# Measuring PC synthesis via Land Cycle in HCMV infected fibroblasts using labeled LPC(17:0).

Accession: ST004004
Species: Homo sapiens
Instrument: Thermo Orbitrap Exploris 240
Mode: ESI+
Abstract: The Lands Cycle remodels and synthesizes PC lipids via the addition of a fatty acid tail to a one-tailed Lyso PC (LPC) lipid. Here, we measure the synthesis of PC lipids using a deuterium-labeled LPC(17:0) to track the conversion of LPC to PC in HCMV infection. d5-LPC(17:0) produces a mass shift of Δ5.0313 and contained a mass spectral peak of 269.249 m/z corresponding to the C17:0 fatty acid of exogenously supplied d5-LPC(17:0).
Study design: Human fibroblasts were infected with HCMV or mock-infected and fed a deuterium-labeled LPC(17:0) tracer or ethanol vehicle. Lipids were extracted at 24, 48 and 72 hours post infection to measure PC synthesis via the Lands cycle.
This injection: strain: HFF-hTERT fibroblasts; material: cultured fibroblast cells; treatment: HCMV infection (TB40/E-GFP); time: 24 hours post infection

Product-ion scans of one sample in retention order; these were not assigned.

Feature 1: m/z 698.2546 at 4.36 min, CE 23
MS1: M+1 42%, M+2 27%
74.943: 56
110.985: 49
257.971: 53
263.734: 61
295.103: 100
368.114: 53
369.120: 80

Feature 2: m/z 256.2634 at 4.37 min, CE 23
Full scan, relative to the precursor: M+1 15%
256.263: 100

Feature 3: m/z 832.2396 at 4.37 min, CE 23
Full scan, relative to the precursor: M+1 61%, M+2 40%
190.147: 8
221.084: 17
239.095: 19
247.125: 8
281.051: 16
299.062: 24
355.070: 100
359.028: 13
415.039: 15
429.090: 17
462.030: 10
503.104: 9
648.028: 8
814.094: 9

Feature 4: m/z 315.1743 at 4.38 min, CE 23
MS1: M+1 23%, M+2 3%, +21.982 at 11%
92.955: 37
110.996: 36
143.120: 34
228.961: 45
298.311: 100

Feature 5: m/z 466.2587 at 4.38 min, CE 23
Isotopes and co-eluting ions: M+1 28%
104.074: 47
202.089: 100
316.937: 52

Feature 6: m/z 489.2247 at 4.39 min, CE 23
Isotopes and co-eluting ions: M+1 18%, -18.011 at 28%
96.857: 2
102.887: 2
125.151: 2
157.174: 2
202.089: 4
337.982: 2
489.225: 100

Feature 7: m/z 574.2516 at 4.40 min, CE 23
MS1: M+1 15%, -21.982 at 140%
184.073: 12
185.076: 4
241.732: 3
248.869: 3
275.167: 3
463.220: 10
528.245: 10
574.250: 100

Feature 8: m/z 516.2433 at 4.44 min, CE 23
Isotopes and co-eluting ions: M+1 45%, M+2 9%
65.927: 1
220.057: 1
226.960: 1
228.962: 1
266.150: 1
316.803: 1
368.247: 1
386.052: 1
516.243: 100

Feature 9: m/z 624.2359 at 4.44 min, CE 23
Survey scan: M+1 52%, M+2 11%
152.885: 13
184.074: 50
202.078: 100
203.081: 22
228.965: 18
351.823: 14

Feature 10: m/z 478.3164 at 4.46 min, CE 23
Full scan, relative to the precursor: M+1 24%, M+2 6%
162.854: 73
175.138: 78
214.765: 91
228.966: 100
285.856: 73
330.852: 78

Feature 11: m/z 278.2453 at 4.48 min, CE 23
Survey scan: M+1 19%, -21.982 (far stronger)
67.838: 14
77.175: 16
123.428: 19
176.459: 15
224.300: 14
234.482: 14
272.951: 16
278.245: 100

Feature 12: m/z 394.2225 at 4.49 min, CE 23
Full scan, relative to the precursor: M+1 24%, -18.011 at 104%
77.975: 74
88.978: 80
187.053: 71
228.964: 100
253.102: 74

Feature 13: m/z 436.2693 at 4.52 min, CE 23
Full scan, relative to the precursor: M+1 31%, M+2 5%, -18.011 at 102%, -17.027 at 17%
142.172: 65
187.793: 63
202.089: 100
390.934: 70

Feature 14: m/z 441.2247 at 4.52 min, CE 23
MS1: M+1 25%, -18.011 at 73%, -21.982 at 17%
50.989: 2
98.054: 2
159.799: 2
228.966: 3
441.224: 100

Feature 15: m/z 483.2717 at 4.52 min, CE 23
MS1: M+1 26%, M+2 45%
55.033: 67
90.100: 77
105.064: 100
358.132: 84
418.694: 84
473.333: 79

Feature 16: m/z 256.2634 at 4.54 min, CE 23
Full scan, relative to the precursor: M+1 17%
256.263: 100

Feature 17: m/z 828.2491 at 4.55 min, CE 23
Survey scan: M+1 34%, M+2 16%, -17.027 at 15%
140.143: 4
149.023: 6
191.861: 4
193.050: 8
235.097: 7
387.390: 4
409.323: 4
498.557: 4
624.476: 4
741.853: 5
811.223: 100

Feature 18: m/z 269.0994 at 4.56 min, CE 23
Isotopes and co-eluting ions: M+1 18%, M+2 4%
269.099: 100

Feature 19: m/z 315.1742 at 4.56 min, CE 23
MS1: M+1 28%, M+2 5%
130.050: 50
145.996: 49
164.892: 57
202.089: 100
244.017: 54
252.258: 53

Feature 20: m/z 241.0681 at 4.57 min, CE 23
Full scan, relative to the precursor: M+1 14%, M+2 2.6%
67.995: 6
199.947: 6
228.967: 7
241.068: 100

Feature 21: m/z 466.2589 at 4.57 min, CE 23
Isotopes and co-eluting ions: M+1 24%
52.059: 51
78.059: 43
88.978: 53
202.089: 100
371.015: 48
424.862: 49

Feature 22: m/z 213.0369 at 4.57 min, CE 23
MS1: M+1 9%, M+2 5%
134.863: 56
196.013: 63
211.235: 57
213.037: 100

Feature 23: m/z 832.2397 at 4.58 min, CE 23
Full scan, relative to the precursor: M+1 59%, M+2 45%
169.045: 8
183.074: 8
202.089: 17
221.085: 14
239.095: 16
281.051: 22
299.062: 33
355.070: 100
359.028: 12
415.037: 22
429.088: 18
523.507: 9

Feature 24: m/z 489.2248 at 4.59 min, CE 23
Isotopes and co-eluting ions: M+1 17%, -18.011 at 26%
63.963: 2
98.879: 2
110.888: 2
168.112: 2
205.868: 2
284.765: 3
330.759: 2
415.395: 2
489.225: 100

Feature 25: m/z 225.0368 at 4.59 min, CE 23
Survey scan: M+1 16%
50.014: 52
57.950: 46
57.952: 59
122.021: 49
125.060: 49
129.864: 50
132.046: 49
143.008: 48
202.089: 100

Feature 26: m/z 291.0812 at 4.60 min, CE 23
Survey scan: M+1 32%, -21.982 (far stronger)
151.126: 84
156.110: 100
210.953: 70
249.185: 100
280.693: 85

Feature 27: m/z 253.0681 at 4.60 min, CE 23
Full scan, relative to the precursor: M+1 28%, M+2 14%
61.908: 57
69.092: 57
100.997: 49
104.870: 47
112.102: 54
202.089: 100
208.913: 69

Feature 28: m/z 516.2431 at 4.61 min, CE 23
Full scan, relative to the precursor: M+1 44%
66.970: 2
74.072: 2
157.115: 2
159.923: 2
172.949: 2
184.073: 12
398.401: 2
493.815: 2
516.243: 100

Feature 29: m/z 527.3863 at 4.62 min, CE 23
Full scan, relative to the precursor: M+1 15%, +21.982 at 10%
89.060: 6
133.086: 3
164.009: 8
184.073: 100
202.090: 7
205.165: 3
228.965: 7
259.974: 3
262.082: 3
484.251: 28
527.388: 18

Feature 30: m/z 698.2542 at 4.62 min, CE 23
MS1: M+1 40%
93.904: 17
175.792: 18
184.073: 100
214.215: 17
239.094: 22
261.107: 19
276.252: 17
295.104: 17
326.931: 18
326.959: 16
387.802: 17

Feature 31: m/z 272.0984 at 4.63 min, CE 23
141.896: 2
202.066: 4
228.966: 2
248.985: 2
272.098: 100

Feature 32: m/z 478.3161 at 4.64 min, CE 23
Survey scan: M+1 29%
70.017: 72
104.131: 60
135.098: 64
228.963: 100
401.342: 67

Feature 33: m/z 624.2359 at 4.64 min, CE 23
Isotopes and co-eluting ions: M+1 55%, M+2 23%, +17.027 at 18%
108.048: 11
184.074: 100
288.801: 11
320.670: 11
352.714: 12
393.416: 12
429.451: 13

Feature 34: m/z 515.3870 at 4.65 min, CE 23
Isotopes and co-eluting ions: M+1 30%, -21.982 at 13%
184.073: 100
497.378: 3
515.386: 15

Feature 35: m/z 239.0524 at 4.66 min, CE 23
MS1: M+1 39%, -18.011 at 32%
59.932: 53
73.889: 45
79.921: 50
160.943: 46
202.090: 100
225.043: 96
228.963: 58

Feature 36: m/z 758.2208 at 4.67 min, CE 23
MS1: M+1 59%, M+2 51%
149.045: 13
167.056: 10
184.073: 10
221.085: 21
239.095: 16
281.051: 51
295.104: 10
299.062: 100
341.019: 18
355.070: 43
359.028: 37
415.036: 48
429.089: 66
503.107: 53

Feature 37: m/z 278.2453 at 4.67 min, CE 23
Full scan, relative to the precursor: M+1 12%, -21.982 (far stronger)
173.220: 12
220.961: 12
228.973: 13
244.266: 13
278.246: 100

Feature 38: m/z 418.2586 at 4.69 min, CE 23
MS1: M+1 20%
72.105: 86
88.978: 100
161.795: 67
228.961: 81
229.184: 72
363.171: 71

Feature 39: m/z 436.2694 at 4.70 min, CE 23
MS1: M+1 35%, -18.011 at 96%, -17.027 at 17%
52.048: 83
82.917: 89
83.114: 77
93.060: 100
96.076: 88

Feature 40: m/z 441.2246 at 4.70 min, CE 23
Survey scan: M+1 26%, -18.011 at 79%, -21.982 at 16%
56.972: 1
59.888: 2
66.920: 1
143.142: 2
192.813: 1
228.969: 2
438.684: 2
441.225: 100

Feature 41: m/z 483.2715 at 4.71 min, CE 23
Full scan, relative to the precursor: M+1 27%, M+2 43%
62.023: 54
89.051: 56
89.060: 70
101.902: 64
200.058: 54
221.958: 62
228.968: 100
288.927: 54

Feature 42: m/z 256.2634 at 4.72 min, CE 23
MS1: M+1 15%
256.263: 100

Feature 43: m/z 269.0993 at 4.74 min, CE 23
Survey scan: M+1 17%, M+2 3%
269.099: 100

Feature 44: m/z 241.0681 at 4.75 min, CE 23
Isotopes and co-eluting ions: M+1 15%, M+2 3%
227.024: 13
241.069: 100

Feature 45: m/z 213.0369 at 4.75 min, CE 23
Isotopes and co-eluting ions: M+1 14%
71.889: 66
88.978: 93
146.917: 68
213.037: 100

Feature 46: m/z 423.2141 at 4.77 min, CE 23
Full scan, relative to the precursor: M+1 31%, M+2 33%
50.896: 2
95.014: 2
220.892: 3
228.963: 3
423.214: 100

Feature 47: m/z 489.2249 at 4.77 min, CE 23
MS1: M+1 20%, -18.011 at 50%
55.959: 2
62.027: 3
68.895: 2
228.959: 4
228.972: 4
241.858: 2
345.379: 2
417.219: 3
489.225: 100

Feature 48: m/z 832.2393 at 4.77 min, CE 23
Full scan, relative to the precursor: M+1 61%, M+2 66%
170.868: 10
202.066: 19
202.089: 15
221.085: 11
239.095: 13
281.051: 15
295.104: 10
299.062: 24
355.070: 100
359.028: 9
369.704: 11
400.942: 9
415.038: 18
429.090: 19

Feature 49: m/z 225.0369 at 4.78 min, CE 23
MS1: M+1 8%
55.035: 58
63.049: 44
100.112: 65
111.010: 44
141.979: 48
183.921: 42
202.090: 100

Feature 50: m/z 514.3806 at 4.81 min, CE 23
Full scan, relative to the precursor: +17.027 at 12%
104.107: 55
184.073: 100
228.965: 2
496.371: 9
497.376: 15
514.380: 63

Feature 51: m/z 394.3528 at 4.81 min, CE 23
77.882: 50
104.013: 51
202.089: 100
219.771: 53
332.320: 47
382.139: 48
394.349: 55

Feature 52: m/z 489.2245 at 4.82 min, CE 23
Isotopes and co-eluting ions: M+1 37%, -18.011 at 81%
66.890: 2
66.901: 3
128.086: 3
164.008: 5
228.964: 3
330.675: 3
429.236: 24
432.892: 3
447.248: 100
472.280: 4

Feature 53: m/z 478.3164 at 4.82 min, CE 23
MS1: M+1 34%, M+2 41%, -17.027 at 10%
54.029: 86
126.087: 84
139.059: 100
139.153: 81
278.732: 92
395.055: 95

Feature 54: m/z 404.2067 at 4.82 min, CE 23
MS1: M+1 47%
52.006: 76
136.867: 77
228.967: 100
271.219: 85
380.168: 87

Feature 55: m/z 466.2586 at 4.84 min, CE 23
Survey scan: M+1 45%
75.956: 82
142.978: 87
217.911: 88
253.304: 100
301.117: 87
319.124: 99
332.055: 88
415.884: 80

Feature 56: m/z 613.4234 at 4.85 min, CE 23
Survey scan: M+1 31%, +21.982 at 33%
67.060: 3
83.871: 4
184.073: 100
195.911: 3
228.962: 4
231.124: 3
247.981: 3
251.255: 3
356.069: 6
357.069: 7
358.069: 6
613.423: 70

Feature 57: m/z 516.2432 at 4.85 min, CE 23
86.096: 2
104.107: 88
105.110: 16
184.073: 100
185.077: 19
263.142: 2
497.375: 7
498.379: 31
516.246: 11

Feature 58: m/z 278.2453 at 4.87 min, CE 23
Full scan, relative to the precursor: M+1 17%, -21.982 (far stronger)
66.991: 10
120.159: 9
133.093: 9
223.072: 11
278.245: 100

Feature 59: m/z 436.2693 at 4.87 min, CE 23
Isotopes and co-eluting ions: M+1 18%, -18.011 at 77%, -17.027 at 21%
58.058: 51
187.837: 49
202.089: 100
288.098: 49
420.137: 61

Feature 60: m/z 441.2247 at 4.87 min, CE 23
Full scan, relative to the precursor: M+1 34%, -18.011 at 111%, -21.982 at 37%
52.925: 1
67.031: 1
258.764: 1
327.985: 1
337.248: 1
441.225: 100

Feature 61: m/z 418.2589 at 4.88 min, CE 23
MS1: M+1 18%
62.915: 63
80.871: 55
201.867: 73
204.197: 65
363.174: 100

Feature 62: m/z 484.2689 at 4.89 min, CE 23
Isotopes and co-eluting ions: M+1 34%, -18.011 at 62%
134.124: 8
155.011: 10
167.145: 8
218.992: 9
484.274: 100

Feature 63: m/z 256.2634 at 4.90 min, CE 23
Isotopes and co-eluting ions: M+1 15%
256.263: 100

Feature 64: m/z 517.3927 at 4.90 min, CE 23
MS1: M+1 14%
88.978: 14
104.107: 78
105.111: 43
184.074: 100
185.077: 26
186.078: 31
219.958: 14
282.122: 14
450.930: 14
473.389: 14
500.385: 38
511.399: 12
517.393: 14

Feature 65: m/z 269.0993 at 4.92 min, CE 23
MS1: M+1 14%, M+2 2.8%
268.263: 1
269.099: 100
269.227: 2
269.248: 1
269.266: 2

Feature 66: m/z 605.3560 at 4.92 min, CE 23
67.956: 24
104.107: 37
191.030: 28
267.069: 31
465.120: 28
520.432: 32
537.368: 100

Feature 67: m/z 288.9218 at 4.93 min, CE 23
66.965: 34
69.078: 33
86.923: 40
155.869: 36
179.983: 46
206.153: 42
256.264: 100

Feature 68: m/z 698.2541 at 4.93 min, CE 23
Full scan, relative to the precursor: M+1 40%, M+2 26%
88.978: 21
105.142: 20
184.074: 100
190.771: 20
195.102: 17
515.370: 56
629.755: 19
639.365: 43
639.740: 19
664.456: 36

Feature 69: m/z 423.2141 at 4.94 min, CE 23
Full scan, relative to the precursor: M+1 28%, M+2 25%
120.897: 3
133.086: 2
134.024: 2
202.090: 5
312.348: 2
359.978: 3
423.214: 100

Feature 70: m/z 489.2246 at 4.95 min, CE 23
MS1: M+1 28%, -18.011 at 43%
135.975: 2
222.925: 2
224.887: 2
400.986: 2
489.225: 100

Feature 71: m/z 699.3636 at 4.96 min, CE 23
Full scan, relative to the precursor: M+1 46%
80.948: 36
84.953: 34
99.886: 30
157.838: 29
184.074: 100
202.066: 74
228.965: 39
242.293: 37
372.177: 32
516.376: 42
640.364: 42

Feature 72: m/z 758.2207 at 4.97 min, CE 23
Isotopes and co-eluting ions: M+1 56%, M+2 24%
149.045: 11
202.089: 9
221.084: 24
225.043: 11
239.095: 15
281.051: 44
299.062: 100
341.018: 15
355.070: 44
359.028: 34
415.036: 49
429.089: 64
475.004: 8
503.106: 61

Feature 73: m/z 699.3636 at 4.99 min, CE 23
184.073: 100
237.776: 18
240.779: 16
382.453: 15
459.184: 23
459.913: 17
481.385: 17
544.202: 17
592.471: 18
640.368: 53

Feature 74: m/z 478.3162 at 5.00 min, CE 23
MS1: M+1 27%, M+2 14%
79.905: 86
101.067: 93
205.863: 98
243.871: 90
317.301: 100
468.492: 93

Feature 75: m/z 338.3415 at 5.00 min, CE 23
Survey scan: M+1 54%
96.087: 3
100.018: 3
122.843: 3
125.835: 3
158.158: 3
198.184: 4
228.969: 6
303.305: 7
321.315: 11
338.342: 100

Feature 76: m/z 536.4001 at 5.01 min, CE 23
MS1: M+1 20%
99.101: 1
104.107: 10
134.994: 1
137.938: 1
151.169: 1
156.158: 1
184.073: 3
202.089: 3
228.965: 2
297.928: 1
299.062: 2
477.288: 3
478.294: 6
536.401: 100

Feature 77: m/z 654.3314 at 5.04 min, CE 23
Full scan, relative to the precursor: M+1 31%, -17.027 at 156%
87.893: 12
158.096: 15
184.073: 100
202.089: 25
217.217: 13
223.121: 13
353.411: 16
414.670: 14

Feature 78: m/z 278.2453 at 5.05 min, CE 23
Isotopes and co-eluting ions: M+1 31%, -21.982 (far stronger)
71.083: 4
77.885: 4
164.211: 4
180.047: 3
202.066: 8
228.960: 4
270.269: 4
278.245: 100

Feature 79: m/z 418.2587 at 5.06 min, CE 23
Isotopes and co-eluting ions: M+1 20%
61.012: 59
84.893: 61
92.040: 58
161.855: 58
202.089: 100
328.651: 64
363.170: 58

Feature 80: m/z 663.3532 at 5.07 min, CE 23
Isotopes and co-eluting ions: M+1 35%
170.124: 9
184.073: 100
223.834: 8
309.792: 9
485.224: 8
607.393: 18

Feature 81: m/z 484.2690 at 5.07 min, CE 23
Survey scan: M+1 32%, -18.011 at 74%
62.914: 8
70.018: 8
98.025: 9
107.140: 9
202.089: 15
279.793: 9
445.516: 9
484.276: 100

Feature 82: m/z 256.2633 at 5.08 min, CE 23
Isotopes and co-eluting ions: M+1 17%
256.263: 100

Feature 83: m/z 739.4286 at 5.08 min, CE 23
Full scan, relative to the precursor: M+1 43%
83.048: 19
102.128: 100
109.098: 21
377.836: 18
431.401: 19

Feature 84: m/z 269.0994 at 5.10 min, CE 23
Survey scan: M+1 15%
55.946: 1
70.879: 1
74.999: 1
95.917: 1
126.983: 1
134.171: 1
178.058: 1
269.099: 100

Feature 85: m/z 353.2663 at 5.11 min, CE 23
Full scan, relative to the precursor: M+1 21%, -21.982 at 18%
353.266: 100

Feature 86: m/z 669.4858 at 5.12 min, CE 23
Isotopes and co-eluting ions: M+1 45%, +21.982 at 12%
75.105: 3
184.073: 100
228.974: 2
245.143: 2
669.486: 47

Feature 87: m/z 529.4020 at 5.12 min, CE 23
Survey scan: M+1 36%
104.107: 31
133.086: 2
154.986: 2
174.988: 2
184.073: 36
228.928: 2
228.966: 3
427.868: 2
511.227: 2
511.391: 17
529.402: 100

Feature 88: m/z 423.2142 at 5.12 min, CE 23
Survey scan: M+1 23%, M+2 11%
50.894: 2
53.070: 2
68.893: 2
74.094: 2
98.979: 2
134.900: 2
168.074: 2
228.970: 3
423.214: 100

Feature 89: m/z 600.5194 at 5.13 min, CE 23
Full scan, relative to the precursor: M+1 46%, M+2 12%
78.047: 34
133.087: 38
155.043: 36
167.857: 37
184.073: 100
185.130: 29
247.790: 35
248.201: 34
293.849: 31
427.131: 33

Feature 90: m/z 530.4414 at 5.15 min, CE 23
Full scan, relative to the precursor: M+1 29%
83.891: 15
104.107: 100
164.008: 50
184.073: 65
228.960: 27
369.299: 33
398.685: 18
399.667: 16
454.885: 14
468.128: 16
487.277: 77
512.391: 29

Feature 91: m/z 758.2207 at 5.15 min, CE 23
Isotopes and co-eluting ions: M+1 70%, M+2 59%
149.045: 14
184.073: 11
221.084: 26
225.043: 7
239.096: 17
281.051: 45
295.102: 7
299.061: 100
341.019: 16
355.070: 42
359.028: 36
415.037: 42
429.088: 60
503.106: 51
